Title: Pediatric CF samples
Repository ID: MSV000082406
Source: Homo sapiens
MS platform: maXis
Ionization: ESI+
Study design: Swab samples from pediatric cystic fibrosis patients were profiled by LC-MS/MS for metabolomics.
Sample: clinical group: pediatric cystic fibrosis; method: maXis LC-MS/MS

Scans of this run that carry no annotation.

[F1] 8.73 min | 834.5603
mass/charge: 834.557,365.131,184.072,584.506,831.973,638.539,99.050,311.290,831.540,643.444,139.150,243.181,157.104,453.318,574.339,637.498,337.095,474.813,265.258,832.531,830.520,433.352,516.360,221.142,309.285,696.427,177.107,291.191
Int.: 999,189,163,131,104,95,94,84,83,82,81,78,75,73,72,72,71,70,69,69,67,65,63,62,62,62,61,61

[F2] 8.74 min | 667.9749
mass/charge: 175.132,233.173,365.133,117.092,325.197,292.230,291.215,186.120,283.266,505.332,667.975,389.248,137.105,108.086,231.161,447.288,503.314,253.185,653.469,563.382,353.272,234.197,115.076,564.377,310.229,665.449,561.363,502.470
Int.: 999,861,424,313,252,185,184,180,179,179,175,163,144,135,125,123,119,117,113,111,106,104,98,88,86,85,84,83

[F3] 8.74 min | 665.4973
mass/charge: 175.133,233.175,117.092,365.134,349.255,663.436,505.330,115.076,291.217,325.199,186.121,234.180,157.121,337.103,563.381,662.459,447.302,621.426,619.390,558.418,500.432,663.511,389.253,149.054,367.273,495.315,227.125,407.296
Int.: 999,577,432,354,308,258,230,183,181,181,175,145,142,136,128,125,125,116,113,109,107,106,103,94,93,88,87,80

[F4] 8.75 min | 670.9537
mass/charge: 670.949,175.133,233.174,283.262,186.123,365.138,389.241,117.090,447.287,429.283,349.253,546.359,115.076,373.248,448.296,284.267,331.211,273.185,327.202,669.441,133.089,615.417,395.126,157.117,371.240,505.327,177.116,446.285
Int.: 999,592,504,440,352,290,276,253,252,222,177,174,162,158,157,155,155,132,132,132,131,129,128,127,126,126,125,121

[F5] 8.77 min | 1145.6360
mass/charge: 617.303,618.307,619.320,551.320,615.325,342.198,567.306,116.059,359.189,621.307,616.341,676.465,113.061,376.671,494.240,169.092,349.271,227.126,139.111,531.289,439.262,382.190,763.590,303.139,128.059,285.159,1123.269,619.212
Int.: 999,329,130,118,64,58,58,54,52,52,51,49,46,45,44,43,42,42,41,41,41,40,40,40,40,40,39,38

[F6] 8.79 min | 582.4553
mass/charge: 283.263,235.000,262.995,284.268,244.982,319.066,291.059,207.001,235.064,101.063,264.264,180.988,201.153,259.062,293.205,151.105,143.947,83.077,196.071,187.130,95.084,123.119,207.064,579.388,499.418,204.034,107.091,245.104
Int.: 999,380,245,240,223,130,120,115,113,112,104,99,95,95,92,88,86,85,79,78,78,76,75,73,73,72,71,71

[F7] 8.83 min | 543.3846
mass/charge: 543.385,251.052,223.059,269.060,325.130,541.372,541.411,267.044,179.071,177.056,209.115,334.276,271.196,195.064,233.079,429.379,185.043,151.074,129.097,297.139,381.187,207.064,291.203,205.050,211.055,526.381,190.165,234.083
Int.: 999,601,508,243,170,159,159,119,117,112,112,103,100,95,91,86,83,80,79,76,75,74,73,73,73,71,68,68

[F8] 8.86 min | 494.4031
mass/charge: 283.261,81.066,234.159,359.241,394.195,459.314,151.108,237.997,184.123,284.274,334.202,123.090,157.050,176.150,133.103,295.177,162.088,304.230,123.114,413.314,283.206,395.213,177.088,315.231,161.099,188.121,440.314,311.248
Int.: 999,89,82,77,74,74,73,71,69,69,69,67,67,67,64,62,61,60,59,58,58,58,57,56,54,52,51,51

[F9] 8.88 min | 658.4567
mass/charge: 658.454,233.172,656.467,325.014,227.127,279.227,310.284,279.012,655.441,115.074,227.158,249.114,571.427,449.348,345.236,365.126,261.103,111.077,99.077,563.371,317.177,395.344,311.200,337.107,297.026,101.100,309.281,348.271
Int.: 999,83,72,72,68,66,62,58,53,52,51,50,45,43,41,40,40,40,39,38,38,36,36,35,35,34,34,34

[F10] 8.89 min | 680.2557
mass/charge: 365.134,337.104,366.138,677.351,678.342,338.107,677.422,677.464,175.097,309.271,677.531,678.471,363.258,255.235,678.409,279.255,253.137,310.279,621.428,307.191,177.112,99.115,118.160,633.429,265.257,380.219,367.145,665.460
Int.: 999,719,360,229,154,149,95,76,58,57,52,50,47,44,44,42,42,42,40,39,39,37,37,37,36,36,35,35

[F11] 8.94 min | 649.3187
mass/charge: 649.319,337.103,309.277,549.266,338.104,593.251,313.018,594.259,647.445,447.197,295.004,331.025,595.272,521.267,267.006,493.192,575.250,285.026,420.173,419.207,195.018,505.280,550.267,519.209,537.192,646.451,311.000,520.181
Int.: 999,662,254,173,172,131,112,80,79,76,61,55,54,52,49,46,46,39,36,33,31,31,29,29,27,26,26,25

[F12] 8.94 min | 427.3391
mass/charge: 427.339,133.100,233.082,240.179,115.093,151.109,205.151,153.077,175.113,213.165,107.099,163.153,187.148,85.061,221.236,177.052,191.185,227.181,425.275,142.084,107.082,383.330,131.091,196.126,197.133,177.166,105.075,147.083
Int.: 999,110,73,73,65,65,65,61,61,61,60,59,59,57,55,54,51,51,51,50,50,50,49,49,49,48,48,47

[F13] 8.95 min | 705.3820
mass/charge: 184.073,705.382,365.136,703.479,649.321,650.318,702.484,185.075,366.135,575.249,351.072,577.247,605.333,703.569,369.078,186.077,313.263,260.061,703.370,305.127,249.180,337.101,701.474,117.089,235.124,505.313,352.072,123.043
Int.: 999,967,171,105,65,62,45,38,37,31,30,29,28,28,27,25,25,24,24,22,22,20,20,19,18,18,18,18

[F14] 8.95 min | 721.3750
mass/charge: 721.376,337.103,665.326,365.147,297.020,719.414,184.073,666.470,338.107,133.085,291.228,363.178,366.132,540.454,719.480,419.238,719.539,309.125,591.246,718.479,539.443,359.213,154.086,237.216,687.406,264.169,339.285,120.088
Int.: 999,93,92,69,50,43,40,37,37,36,36,35,33,32,31,28,27,27,27,26,26,25,25,24,24,22,22,22

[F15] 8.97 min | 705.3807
mass/charge: 705.381,184.074,365.134,649.307,703.466,650.317,366.146,369.077,351.064,339.283,185.074,702.486,703.366,337.108,352.076,701.483,163.073,207.097,593.388,350.056,425.142,349.055,575.231,523.452,178.125,473.187,555.293,605.341
Int.: 999,974,379,88,59,56,53,53,49,48,47,39,39,33,33,32,30,29,28,26,25,22,21,21,21,20,20,20

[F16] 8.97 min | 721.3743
mass/charge: 721.373,337.103,365.134,338.108,719.517,184.073,533.308,325.194,194.121,666.332,127.108,534.312,154.083,719.290,426.203,718.504,405.253,380.155,485.312,147.091,291.224,313.279,651.367,397.220,381.146,380.284,199.135,307.281
Int.: 999,194,156,126,114,104,102,57,56,50,47,47,47,46,45,45,44,42,42,41,41,41,40,39,38,38,37,37

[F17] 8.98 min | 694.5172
mass/charge: 175.132,117.091,233.174,309.277,291.217,337.102,349.256,204.157,563.371,692.437,234.179,389.251,691.423,159.138,313.204,558.427,503.314,251.185,407.299,505.334,679.452,310.280,118.097,523.382,367.267,447.294,215.144,623.343
Int.: 999,707,662,542,420,398,286,233,203,203,191,191,184,177,173,166,165,163,153,147,147,144,137,134,133,132,125,125

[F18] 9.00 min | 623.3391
mass/charge: 623.333,567.279,621.412,620.443,621.315,360.260,621.571,343.224,419.211,211.093,620.479,283.261,293.212,339.153,309.288,307.188,324.156,620.523,81.063,164.917,237.058,521.280,505.281,307.151,120.088,181.082,415.366,186.096
Int.: 999,248,216,174,157,133,122,116,111,110,108,101,100,96,93,91,91,91,90,87,85,83,80,79,77,77,77,76

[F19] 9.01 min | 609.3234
mass/charge: 609.327,309.276,327.226,553.265,310.281,554.270,497.198,328.229,479.257,607.437,405.185,451.197,479.192,413.375,395.364,408.209,311.286,365.200,480.267,509.265,180.005,396.361,339.136,507.242,167.103,397.357,499.235,607.347
Int.: 999,784,363,324,168,120,117,112,71,65,54,52,44,43,39,37,34,33,32,31,30,30,28,28,28,27,27,27

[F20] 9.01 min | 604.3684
mass/charge: 197.008,153.019,355.138,209.079,411.199,225.002,281.067,309.136,181.013,178.995,253.067,271.005,215.020,327.071,339.214,412.203,206.992,252.995,299.079,199.022,337.122,169.017,237.073,283.153,254.070,157.012,289.018,365.136
Int.: 999,713,657,639,437,401,394,375,367,364,364,342,303,273,263,227,226,225,217,215,200,174,171,159,156,149,149,148

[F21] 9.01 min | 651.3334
mass/charge: 337.102,651.334,309.276,595.273,649.321,338.110,649.449,596.278,310.280,648.414,313.016,539.214,145.100,648.463,335.215,140.065,475.324,593.254,230.965,332.298,435.336,447.124,441.306,533.381,273.257,221.136,338.272,270.014
Int.: 999,568,315,141,126,115,72,54,50,50,45,42,31,31,27,26,25,25,25,24,24,24,23,23,23,23,22,22

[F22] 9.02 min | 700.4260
mass/charge: 184.073,349.055,351.071,367.062,369.081,563.376,117.091,423.129,389.246,447.287,505.338,425.144,115.078,233.173,479.190,377.120,175.132,424.139,448.299,621.423,352.063,186.126,305.064,291.215,266.283,321.063,303.050,231.066
Int.: 999,372,337,288,201,194,191,189,179,175,174,161,123,123,120,119,112,107,106,105,99,95,89,88,75,70,69,67

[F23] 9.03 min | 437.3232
mass/charge: 437.325,171.109,403.320,335.181,435.323,130.066,159.118,152.993,160.104,207.118,107.088,135.119,163.145,217.119,285.218,364.286,298.136,111.047,418.338,119.086,180.993,231.131,270.122,213.092,421.353,262.264,389.340,419.344
Int.: 999,146,130,99,93,86,79,76,74,71,70,70,65,65,64,63,62,61,60,59,59,57,57,56,53,52,52,52

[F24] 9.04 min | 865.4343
mass/charge: 551.318,552.324,337.101,365.135,553.337,549.293,523.370,863.547,863.575,550.356,338.108,521.339,173.074,309.285,549.389,243.123,831.569,451.266,171.097,609.315,554.517,399.131,593.308,195.099,371.239,269.058,303.230,393.031
Int.: 999,438,128,121,96,85,68,61,60,57,53,49,48,45,45,41,41,40,39,39,39,38,38,38,36,35,35,35

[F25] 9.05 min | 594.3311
mass/charge: 594.328,537.264,538.262,463.190,481.203,419.202,391.205,482.202,199.126,425.137,539.270,81.072,157.125,464.184,592.416,537.366,308.155,365.351,113.058,297.279,411.361,491.255,248.029,537.202,425.218,493.270,591.399,420.211
Int.: 999,938,321,270,236,121,112,96,80,75,73,73,70,61,57,53,51,51,49,49,45,43,43,42,41,41,41,40

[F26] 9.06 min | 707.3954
mass/charge: 707.393,365.134,705.381,184.073,366.138,705.506,185.074,337.101,338.104,261.101,649.319,605.303,187.100,704.439,117.092,705.582,195.092,437.295,323.291,703.518,239.165,651.326,144.072,653.525,353.076,364.175,283.164,393.298
Int.: 999,757,642,516,217,204,152,114,94,84,79,66,64,63,56,54,53,50,50,48,46,46,45,44,44,44,43,43

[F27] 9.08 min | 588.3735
mass/charge: 237.001,255.012,209.008,190.999,311.073,165.016,256.017,238.005,312.076,210.006,192.000,157.016,236.968,171.030,237.084,585.411,305.246,411.354,113.110,283.157,441.219,197.011,273.021,337.104,163.117,191.181,351.210,164.006
Int.: 999,922,590,241,180,94,66,66,65,55,41,37,34,31,28,28,27,27,26,24,24,23,22,22,22,21,21,21

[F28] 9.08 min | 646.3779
mass/charge: 267.012,365.132,313.016,285.019,249.000,295.010,643.430,337.103,314.024,268.012,366.140,369.078,239.015,397.139,311.004,331.026,341.080,499.222,221.008,342.090,323.069,388.105,524.358,305.159,195.025,333.221,228.193,329.005
Int.: 999,584,496,446,332,254,197,196,189,178,173,170,162,153,127,102,102,101,93,90,90,87,84,83,80,80,77,76

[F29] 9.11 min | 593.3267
mass/charge: 593.331,537.270,591.396,591.343,199.131,123.116,519.253,211.014,131.076,590.423,291.197,291.266,201.147,166.091,231.172,366.359,484.380,237.012,317.213,193.122,244.142,147.114,249.111,393.130,464.192,438.252,175.104,279.230
Int.: 999,326,151,146,136,130,127,118,112,112,105,105,101,99,95,95,88,85,80,80,74,72,71,71,70,69,67,66

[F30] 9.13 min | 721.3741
mass/charge: 721.377,365.135,337.099,665.310,184.076,719.521,540.471,366.140,175.136,393.352,335.252,309.271,159.110,265.009,389.046,666.474,293.020,445.122,666.328,407.251,365.328,197.119,377.226,525.445,241.197,609.400,361.305,309.129
Int.: 999,174,161,119,117,116,79,65,61,56,54,53,52,52,52,51,50,50,49,48,47,47,45,44,44,43,43,42
